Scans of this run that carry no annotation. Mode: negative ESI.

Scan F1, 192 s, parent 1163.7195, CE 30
{1103.7159, 100}, {1043.6891, 90}, {466.3351, 16}, {682.3693, 12}, {924.5946, 9}, {622.3583, 6}, {947.6899, 5}

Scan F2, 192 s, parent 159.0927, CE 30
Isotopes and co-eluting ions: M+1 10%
{59.0141, 100}, {123.8983, 87}, {116.9271, 70}, {99.9306, 65}, {61.9945, 20}, {129.0570, 15}

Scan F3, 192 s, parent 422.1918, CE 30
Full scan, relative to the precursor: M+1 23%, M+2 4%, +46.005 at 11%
{392.1891, 100}, {386.2556, 78}, {378.2516, 70}, {288.1646, 37}, {104.0327, 29}, {392.1731, 29}, {330.1823, 26}, {422.1857, 15}, {173.0966, 9}

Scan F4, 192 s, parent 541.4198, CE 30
{467.3337, 100}, {466.3289, 11}

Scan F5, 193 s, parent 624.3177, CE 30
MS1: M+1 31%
{564.2972, 100}, {467.3300, 35}, {466.3299, 21}, {550.3211, 8}, {437.2592, 7}, {143.0699, 6}, {395.2631, 4}

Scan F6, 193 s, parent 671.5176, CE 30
{671.5106, 100}, {466.3412, 10}, {589.2904, 9}, {466.3213, 5}, {189.9821, 4}, {560.2600, 3}

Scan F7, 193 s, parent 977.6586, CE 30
{921.4882, 100}, {883.4760, 98}, {881.4730, 98}, {977.6671, 77}, {642.3138, 42}, {941.5286, 40}, {496.3102, 22}, {214.0490, 14}, {466.3243, 14}

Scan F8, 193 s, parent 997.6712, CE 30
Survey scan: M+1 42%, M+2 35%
{516.3263, 100}, {466.3293, 58}, {977.4960, 39}, {979.5143, 30}, {496.3024, 21}, {466.3577, 14}, {997.6793, 10}, {516.2920, 7}

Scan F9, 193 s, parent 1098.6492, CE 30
{1098.6611, 100}, {466.3375, 71}, {1038.5287, 24}, {995.4454, 18}, {466.3128, 16}, {1098.6343, 12}

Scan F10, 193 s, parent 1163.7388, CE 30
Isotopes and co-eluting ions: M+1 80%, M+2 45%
{1103.7087, 100}, {1043.6707, 72}, {1043.7021, 24}, {682.3732, 19}, {1103.7495, 15}, {201.0254, 12}, {1103.8103, 11}

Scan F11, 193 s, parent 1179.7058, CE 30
{217.0019, 100}, {698.3740, 43}, {1103.7311, 29}, {1016.5771, 19}

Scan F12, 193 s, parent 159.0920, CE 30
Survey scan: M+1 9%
{59.0142, 100}, {123.9065, 41}, {99.9321, 32}, {159.0897, 31}, {99.9216, 8}, {129.0542, 7}

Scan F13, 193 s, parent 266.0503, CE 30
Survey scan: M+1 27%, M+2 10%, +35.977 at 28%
{96.9597, 100}, {79.0059, 66}, {82.0335, 50}, {61.9901, 29}

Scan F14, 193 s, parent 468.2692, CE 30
{466.3324, 100}, {140.0105, 22}, {253.2176, 15}, {407.2794, 14}, {214.0517, 9}, {405.2767, 9}, {78.9613, 5}

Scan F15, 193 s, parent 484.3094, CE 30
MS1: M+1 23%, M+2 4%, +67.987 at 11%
{484.3112, 100}, {440.3237, 16}, {468.3392, 9}, {186.1245, 7}, {309.2302, 6}, {130.0838, 5}, {172.1104, 4}, {228.1732, 2}, {468.3116, 2}, {327.2388, 2}

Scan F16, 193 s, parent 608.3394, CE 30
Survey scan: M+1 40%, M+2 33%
{548.3188, 100}

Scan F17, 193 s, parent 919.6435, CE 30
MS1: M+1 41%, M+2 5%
{438.2955, 100}, {919.6411, 10}, {548.3137, 7}, {452.2743, 5}

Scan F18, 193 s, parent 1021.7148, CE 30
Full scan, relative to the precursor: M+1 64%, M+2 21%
{540.3626, 100}, {466.3268, 23}, {947.6600, 6}

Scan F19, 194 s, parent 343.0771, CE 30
{201.0265, 100}, {59.0140, 38}, {157.0339, 10}

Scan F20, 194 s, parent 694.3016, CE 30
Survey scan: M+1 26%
{61.9880, 100}, {520.2928, 97}

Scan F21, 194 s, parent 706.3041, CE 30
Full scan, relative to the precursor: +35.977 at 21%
{706.3120, 100}, {646.2780, 41}, {564.3004, 31}, {670.2946, 7}, {405.2889, 3}

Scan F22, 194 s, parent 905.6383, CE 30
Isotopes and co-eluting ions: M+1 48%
{466.3261, 100}, {438.2983, 58}, {61.9901, 4}

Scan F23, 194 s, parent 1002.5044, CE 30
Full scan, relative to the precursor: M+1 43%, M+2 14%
{1002.5170, 100}, {942.6017, 3}, {61.9885, 3}, {939.5259, 2}, {881.4756, 1}, {466.3125, 1}

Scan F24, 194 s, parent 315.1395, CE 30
{255.2320, 100}, {61.9893, 30}

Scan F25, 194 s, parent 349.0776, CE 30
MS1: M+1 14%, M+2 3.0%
{174.0152, 100}, {289.0498, 22}, {113.9934, 20}, {127.0042, 13}, {289.0599, 12}, {248.9807, 9}, {102.0325, 7}, {248.9669, 7}, {61.9882, 4}

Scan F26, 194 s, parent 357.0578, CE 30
{256.9865, 100}, {59.0145, 27}, {296.9639, 24}, {45.0007, 9}

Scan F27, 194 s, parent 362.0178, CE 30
{61.9875, 100}, {218.0093, 62}, {59.0148, 43}

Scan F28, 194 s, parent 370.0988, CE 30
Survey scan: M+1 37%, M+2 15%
{61.9886, 100}

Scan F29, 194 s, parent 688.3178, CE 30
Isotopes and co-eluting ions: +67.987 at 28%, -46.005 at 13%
{688.3217, 100}, {628.3245, 45}, {546.3088, 42}, {438.2932, 25}, {61.9890, 13}

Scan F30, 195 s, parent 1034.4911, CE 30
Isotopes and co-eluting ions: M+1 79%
{1034.4963, 100}, {61.9893, 4}, {641.3221, 3}

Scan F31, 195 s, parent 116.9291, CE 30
{99.9279, 100}

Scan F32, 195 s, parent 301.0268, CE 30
{159.0132, 100}, {59.0165, 60}, {115.0291, 16}, {201.0263, 14}, {174.9915, 11}, {141.0037, 8}

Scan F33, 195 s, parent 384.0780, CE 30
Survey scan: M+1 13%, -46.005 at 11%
{61.9874, 100}, {302.0310, 59}, {160.0147, 43}

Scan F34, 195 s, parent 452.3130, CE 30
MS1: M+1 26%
{452.3145, 100}, {391.2701, 6}, {255.2351, 6}, {78.9579, 3}, {140.0139, 3}, {391.2557, 1}, {255.2227, 1}, {253.2262, 1}

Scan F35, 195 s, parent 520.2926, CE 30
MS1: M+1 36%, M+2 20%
{438.2995, 100}, {222.0040, 11}, {162.9646, 5}

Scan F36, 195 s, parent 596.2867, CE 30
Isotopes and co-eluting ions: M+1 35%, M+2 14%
{536.2665, 100}, {237.9763, 9}

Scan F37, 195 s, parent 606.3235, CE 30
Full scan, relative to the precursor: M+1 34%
{546.3014, 100}, {579.3891, 39}, {536.2578, 16}, {211.9166, 5}

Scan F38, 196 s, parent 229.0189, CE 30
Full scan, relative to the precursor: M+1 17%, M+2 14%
{59.0172, 100}, {139.0358, 34}

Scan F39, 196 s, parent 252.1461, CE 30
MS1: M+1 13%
{210.1205, 100}, {138.1036, 53}, {65.9973, 11}, {139.0540, 11}, {45.9940, 9}

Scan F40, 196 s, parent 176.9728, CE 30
{59.0140, 100}

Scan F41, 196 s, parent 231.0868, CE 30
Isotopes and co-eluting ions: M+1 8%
{61.9907, 100}

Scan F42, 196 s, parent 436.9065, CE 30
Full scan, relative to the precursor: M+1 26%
{399.2588, 100}, {140.0108, 18}, {59.0126, 15}

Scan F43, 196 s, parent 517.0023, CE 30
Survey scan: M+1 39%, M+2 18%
{217.0008, 100}, {374.9888, 38}, {467.3443, 7}

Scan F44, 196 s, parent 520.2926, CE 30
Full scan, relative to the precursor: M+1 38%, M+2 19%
{438.3005, 100}, {520.2881, 79}, {222.0052, 17}, {162.9634, 5}

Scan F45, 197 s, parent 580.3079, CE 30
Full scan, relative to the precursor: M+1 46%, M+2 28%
{520.2905, 100}

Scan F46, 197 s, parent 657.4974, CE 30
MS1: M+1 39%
{657.4972, 100}, {124.0158, 1}, {625.2907, 1}

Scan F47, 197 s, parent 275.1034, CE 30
{127.0616, 100}, {59.0147, 49}, {196.9618, 27}, {256.9690, 20}, {44.9978, 4}

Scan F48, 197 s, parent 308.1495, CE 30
{61.9889, 100}

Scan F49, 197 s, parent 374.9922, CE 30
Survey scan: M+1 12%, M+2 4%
{217.0020, 100}, {59.0149, 21}, {173.0107, 20}

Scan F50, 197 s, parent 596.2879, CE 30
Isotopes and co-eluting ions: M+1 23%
{536.2692, 100}, {237.9807, 6}, {178.9428, 5}

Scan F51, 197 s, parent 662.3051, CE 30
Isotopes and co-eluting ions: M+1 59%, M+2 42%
{662.3018, 100}, {520.2787, 13}, {519.2566, 9}, {520.2963, 4}

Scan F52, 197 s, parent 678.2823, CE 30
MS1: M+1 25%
{678.2847, 100}, {536.2667, 18}, {618.2773, 14}, {520.2867, 6}, {178.9386, 5}

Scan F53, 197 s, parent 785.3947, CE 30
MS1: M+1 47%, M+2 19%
{397.1362, 100}, {327.2311, 67}, {725.3886, 43}, {415.1385, 31}, {179.0519, 8}, {725.3582, 7}

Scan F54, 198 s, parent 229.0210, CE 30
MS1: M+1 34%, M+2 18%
{139.0226, 100}, {87.0089, 26}, {41.0033, 18}

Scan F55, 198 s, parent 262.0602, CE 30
{61.9878, 100}

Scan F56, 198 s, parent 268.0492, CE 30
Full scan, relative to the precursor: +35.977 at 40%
{61.9898, 100}, {83.0137, 83}, {150.0164, 22}

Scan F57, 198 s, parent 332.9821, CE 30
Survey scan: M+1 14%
{272.9548, 100}, {258.9281, 52}, {314.9616, 50}, {131.0066, 37}, {59.0156, 25}, {175.0025, 25}, {132.9798, 16}, {272.9676, 15}, {61.9900, 7}

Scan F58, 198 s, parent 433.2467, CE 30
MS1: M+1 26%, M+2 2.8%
{433.2448, 100}, {186.1198, 24}, {332.9277, 16}, {116.0751, 16}, {238.9809, 14}, {164.0709, 11}

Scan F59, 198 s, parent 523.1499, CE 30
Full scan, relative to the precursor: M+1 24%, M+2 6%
{148.0056, 100}, {70.0304, 5}

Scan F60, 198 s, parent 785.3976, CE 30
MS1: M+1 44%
{397.1364, 100}, {415.1409, 25}, {725.3831, 18}, {327.2213, 15}, {725.3594, 14}, {415.1679, 8}, {327.2369, 7}, {119.0348, 5}

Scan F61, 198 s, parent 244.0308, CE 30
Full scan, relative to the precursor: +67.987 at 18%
{61.9878, 100}, {164.0331, 22}, {98.0109, 17}

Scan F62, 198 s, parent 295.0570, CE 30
{180.0318, 100}, {44.9981, 24}, {61.9875, 13}, {150.0168, 7}, {59.0152, 6}, {216.9498, 6}

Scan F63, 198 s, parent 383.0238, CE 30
{159.0164, 100}, {262.9589, 56}, {201.0222, 29}

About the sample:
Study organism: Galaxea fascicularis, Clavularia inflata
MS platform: ABI Sciex 6600 TripleTOF
Treatment: control (27 °C)
Material: whole coral holobiont
Method: HILIC, negative mode
Time: 72 h
Run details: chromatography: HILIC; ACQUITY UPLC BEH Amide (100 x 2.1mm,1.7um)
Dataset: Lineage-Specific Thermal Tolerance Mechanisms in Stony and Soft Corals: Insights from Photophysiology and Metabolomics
